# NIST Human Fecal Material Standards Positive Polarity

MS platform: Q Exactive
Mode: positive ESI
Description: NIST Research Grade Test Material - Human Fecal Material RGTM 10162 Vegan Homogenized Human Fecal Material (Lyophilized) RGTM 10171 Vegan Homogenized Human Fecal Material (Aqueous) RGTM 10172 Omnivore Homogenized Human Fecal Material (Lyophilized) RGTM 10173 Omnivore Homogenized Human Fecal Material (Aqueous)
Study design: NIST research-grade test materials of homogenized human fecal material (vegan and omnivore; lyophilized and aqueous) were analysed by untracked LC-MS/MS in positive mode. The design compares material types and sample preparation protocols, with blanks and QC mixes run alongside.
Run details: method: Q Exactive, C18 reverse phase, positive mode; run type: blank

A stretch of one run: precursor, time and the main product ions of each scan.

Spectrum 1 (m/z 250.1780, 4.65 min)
strong (>30%): 250.1783
medium (5-30%): 90.9768 193.0847 208.9445 168.9200 211.8087 159.9201 146.8566 171.2079 237.0491 85.0729 141.0931
weak (<5%): 65.9067 60.0427

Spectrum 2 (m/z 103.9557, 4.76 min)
strong (>30%): 62.9295 58.0657 60.0562
medium (5-30%): 64.9278 61.0404 81.9809 72.9303 64.0161

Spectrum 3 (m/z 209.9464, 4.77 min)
strong (>30%): 64.0162 64.9778 151.0394 146.0302 192.1026 181.0974 152.0424
medium (5-30%): 201.8623 145.0167 57.0705

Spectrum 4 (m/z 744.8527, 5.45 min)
strong (>30%): 200.9529 64.9779
medium (5-30%): 336.9276 535.0883 730.4044 469.1437 453.5502 295.3657 274.1205 467.2812 382.2590 90.9766 195.1052 91.8882 203.8443 192.8884 402.1948
weak (<5%): 59.8956

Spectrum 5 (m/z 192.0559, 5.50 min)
strong (>30%): 151.0294 169.0399 128.0196
medium (5-30%): 153.0276 119.0495 149.0138 110.0089 171.0382 179.0357 167.0243 135.0445 177.0201 87.0918 152.0327
weak (<5%): 129.0203

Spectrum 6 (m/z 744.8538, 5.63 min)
strong (>30%): 200.9530 64.9779
medium (5-30%): 336.9279 404.9146 486.8693 202.0172 408.4770 216.9986 428.8871 208.8279 331.7657 256.0171 423.8734 184.9230 139.8653

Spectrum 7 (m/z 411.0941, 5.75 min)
strong (>30%): 411.0943
weak (<5%): 179.0893 79.9509 81.9885 84.0988 85.9097 54.9666 56.9253

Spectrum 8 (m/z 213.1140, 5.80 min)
strong (>30%): 213.1141
medium (5-30%): 88.0759 145.0432
weak (<5%): 195.1314 131.9302 94.8832 129.0484 210.9846 102.8712

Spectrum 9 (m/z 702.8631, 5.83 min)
strong (>30%): 226.9518 158.9643 90.9768
medium (5-30%): 103.8836 362.9287 360.1083 546.6060 623.8214 382.0467 421.3314 582.2465 179.8604 146.1822 226.1402 291.0569 397.9259 121.8546 76.9101

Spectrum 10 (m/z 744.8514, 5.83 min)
strong (>30%): 200.9529 64.9779
medium (5-30%): 336.9282 607.7819 404.9155 356.0015 391.3716
weak (<5%): 115.0163 74.0174 76.0056 55.0658

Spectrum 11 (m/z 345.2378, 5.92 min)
strong (>30%): 345.2380 64.9779 90.9767
medium (5-30%): 210.9079 265.8888 331.7943 291.7680 95.0929 238.1606 336.1673 207.2008 79.9864

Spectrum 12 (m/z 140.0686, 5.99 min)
strong (>30%): 140.0687 74.0968 113.9640
medium (5-30%): 72.9375 56.9427 90.9478 116.9722 131.9747
weak (<5%): 111.9686 112.9670 114.0892 75.1002 117.9460 98.9615 97.9690

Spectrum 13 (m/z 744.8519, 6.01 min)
strong (>30%): 200.9529 64.9779
medium (5-30%): 336.9270 91.8891 404.9156 226.9513 673.6166
weak (<5%): 471.0886 91.8867 589.0711 178.8283 144.9613 115.9563 61.0528

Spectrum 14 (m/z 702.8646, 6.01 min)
strong (>30%): 226.9516 90.9768 158.9642
medium (5-30%): 91.8883 362.9260 633.8591 546.2664 227.9559 563.8083 457.8556 308.0564 403.8760 501.5125 247.9709 299.2367 93.0042 77.0879 54.0607

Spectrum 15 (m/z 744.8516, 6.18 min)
strong (>30%): 200.9529 64.9779
medium (5-30%): 336.9275 158.9645 226.9520 404.9150 90.9769
weak (<5%): 502.2365 444.3838 403.4840 377.7202 288.8419 637.1287 478.8844 344.1950

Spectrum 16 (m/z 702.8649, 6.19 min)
strong (>30%): 226.9518 158.9644 90.9768
medium (5-30%): 362.9266 91.8876
weak (<5%): 110.9952

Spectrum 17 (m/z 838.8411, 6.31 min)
strong (>30%): 226.9517 158.9642 90.9766
medium (5-30%): 362.9256 409.8735 362.6908 646.4262 451.8744 215.8680 523.6977 151.0807 163.1610 98.0756 91.8883 106.9654 138.0051 73.8826 56.9642

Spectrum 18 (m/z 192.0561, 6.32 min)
strong (>30%): 151.0294 169.0400
medium (5-30%): 153.0276 149.0138 179.0356 171.0381 167.0243 119.0495 128.0196 87.0919
weak (<5%): 152.0328 192.0564

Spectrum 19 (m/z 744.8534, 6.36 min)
strong (>30%): 200.9530 64.9779
medium (5-30%): 336.9270 91.8894 91.8866 158.9643 226.9516
weak (<5%): 90.9768

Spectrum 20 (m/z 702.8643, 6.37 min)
strong (>30%): 226.9518 158.9644 90.9768
medium (5-30%): 362.9278 91.8879
weak (<5%): 588.4310 184.0735 507.6669

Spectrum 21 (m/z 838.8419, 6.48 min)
strong (>30%): 226.9520 158.9644 90.9767
medium (5-30%): 362.9267 91.8889 430.9134 780.9350 673.6595 375.0640 424.3710 116.9533
weak (<5%): 55.0422

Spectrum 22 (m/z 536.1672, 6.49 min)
strong (>30%): 299.0621 282.2798 149.0451 167.0554
medium (5-30%): 73.0471 281.0512 300.0632 91.0574 299.3065 282.0515 221.0838 239.0954 281.2954 223.0640 344.9774 283.1501 359.0276 217.9835

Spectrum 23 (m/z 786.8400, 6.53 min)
strong (>30%): 174.9535 200.9528 310.9284
medium (5-30%): 64.9779 378.9154 519.5297 242.9406 684.8004 453.3272 678.0844 200.2462 91.8885 383.1738 226.7921 228.7986 129.9986 109.8509 64.0797

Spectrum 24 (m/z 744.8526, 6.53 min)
strong (>30%): 200.9530 64.9779
medium (5-30%): 336.9276
weak (<5%): 90.9771

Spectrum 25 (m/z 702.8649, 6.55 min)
strong (>30%): 226.9518 90.9768 158.9643
medium (5-30%): 362.9268
weak (<5%): 528.3807

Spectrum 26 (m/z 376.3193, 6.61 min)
strong (>30%): 376.3192
medium (5-30%): 90.9766 166.8716 332.3990 174.9531 308.8185 69.9976 53.9834 63.9555

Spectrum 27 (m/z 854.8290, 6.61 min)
strong (>30%): 174.9534 200.9529 310.9282 64.9778 91.8877
medium (5-30%): 378.9163 90.9769 242.9410 158.9644 226.9519 282.1556 335.8823 417.4129 77.0992 78.9450 78.9840 147.0022 160.1253

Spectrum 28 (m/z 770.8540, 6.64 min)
strong (>30%): 226.9518 90.9768 158.9644
medium (5-30%): 636.0756 227.9559 362.9283 283.8555 283.8852 135.0183 144.0294 63.0139 51.9404

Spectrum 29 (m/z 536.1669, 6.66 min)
strong (>30%): 299.0621 149.0452 282.2795 281.0512 167.0559
medium (5-30%): 300.0623 73.0472 91.0575 281.2951 299.3063 301.0589 239.0956 344.9769 225.0433 282.0510 221.0848 415.0381 373.2745

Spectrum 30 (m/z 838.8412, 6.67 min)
strong (>30%): 226.9518 158.9644
medium (5-30%): 90.9767 362.9266 665.6534 611.7091 643.7386 230.7971 506.4380 366.6878
weak (<5%): 182.1601 73.0663 81.0294 129.8974 62.0815

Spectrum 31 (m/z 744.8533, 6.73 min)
strong (>30%): 200.9529 64.9779
medium (5-30%): 336.9269 91.8884

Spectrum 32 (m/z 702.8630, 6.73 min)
strong (>30%): 226.9519 158.9644 90.9768
medium (5-30%): 386.0738 616.4799 550.5824 678.5272 227.9554 394.7821 592.5070
weak (<5%): 343.1703 420.0873 223.9455 111.1309 61.9081 80.0829 95.8610 192.2016

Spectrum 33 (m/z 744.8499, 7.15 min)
strong (>30%): 200.9528 64.9778
medium (5-30%): 336.9273 404.9140

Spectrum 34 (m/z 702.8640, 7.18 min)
strong (>30%): 226.9517 158.9643 90.9767
medium (5-30%): 362.9265 59.0496

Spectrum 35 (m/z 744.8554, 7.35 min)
strong (>30%): 200.9530 64.9779
medium (5-30%): 336.9269 669.0656 226.9514 354.7275
weak (<5%): 504.1935 342.7617 318.1494 152.1812 451.1467 719.8989 251.8779 177.2267

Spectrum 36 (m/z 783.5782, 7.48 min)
strong (>30%): 393.2980 413.2676 394.3021
medium (5-30%): 414.2696 120.8759 749.7028 605.3969 435.6770 486.8638 247.9034 75.9830 215.1914 220.1059 406.9216
weak (<5%): 84.0797 126.1080

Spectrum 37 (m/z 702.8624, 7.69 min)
strong (>30%): 226.9519 158.9643 90.9768
medium (5-30%): 362.9272 59.0498 294.9400 482.8907 306.1065 598.6922 555.4081 163.9873 497.5313

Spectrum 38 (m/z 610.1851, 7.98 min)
strong (>30%): 355.0704 73.0471 91.0575 285.0100 239.0952 299.0620 221.0846
medium (5-30%): 356.0707 149.0452 167.0557 281.0513 286.0100 357.0677 300.0624 268.9785 222.0841 240.0959 225.0430

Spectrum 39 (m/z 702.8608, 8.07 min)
strong (>30%): 226.9518 158.9644 90.9768
medium (5-30%): 362.9278

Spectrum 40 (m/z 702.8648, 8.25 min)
strong (>30%): 226.9518 158.9643 90.9768
medium (5-30%): 362.9267

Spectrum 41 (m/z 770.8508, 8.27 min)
strong (>30%): 226.9517 158.9643 90.9767
medium (5-30%): 362.9265
weak (<5%): 430.9143

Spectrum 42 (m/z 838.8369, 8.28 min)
strong (>30%): 226.9517 158.9643 90.9767
medium (5-30%): 362.9267 430.9142
weak (<5%): 294.9391

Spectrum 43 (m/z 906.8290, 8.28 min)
strong (>30%): 226.9517 158.9643 90.9768
medium (5-30%): 362.9268 430.9140
weak (<5%): 227.9552

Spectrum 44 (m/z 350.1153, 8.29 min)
strong (>30%): 268.0621 309.0887 270.0602
medium (5-30%): 311.0868 269.0659 227.0355 310.0920

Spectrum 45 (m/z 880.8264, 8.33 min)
strong (>30%): 200.9529 64.9778
medium (5-30%): 336.9275 226.9518 158.9644 90.9767 404.9152

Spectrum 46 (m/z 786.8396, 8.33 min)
strong (>30%): 174.9534 200.9530 64.9778 310.9280
medium (5-30%): 378.9155 226.9520 90.9769 242.9407 158.9644 106.9660 446.9037
weak (<5%): 757.7729

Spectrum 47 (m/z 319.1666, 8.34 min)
strong (>30%): 319.1670
medium (5-30%): 64.9778 90.9768 184.8895
weak (<5%): 250.9161 279.0423 278.1404 184.9799 139.0766 306.9095 127.8712 99.0173 167.0922 89.1152 84.9660 60.0664 50.0489

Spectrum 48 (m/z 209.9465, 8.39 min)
strong (>30%): 64.9779 64.0163
medium (5-30%): 90.9768 117.9598
weak (<5%): 146.0305 119.9577

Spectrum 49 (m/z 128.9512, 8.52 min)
strong (>30%): 87.0042 113.9640 77.9990
medium (5-30%): 86.0066 111.9686

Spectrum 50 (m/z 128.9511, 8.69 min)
strong (>30%): 87.0042 113.9640 77.9990
medium (5-30%): 84.0446 86.0065 96.0094 111.9686
weak (<5%): 84.0810

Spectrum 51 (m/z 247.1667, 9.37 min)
strong (>30%): 124.0873 224.9274
medium (5-30%): 206.9176 84.9599 192.9121 208.8837 247.1671
weak (<5%): 148.0869
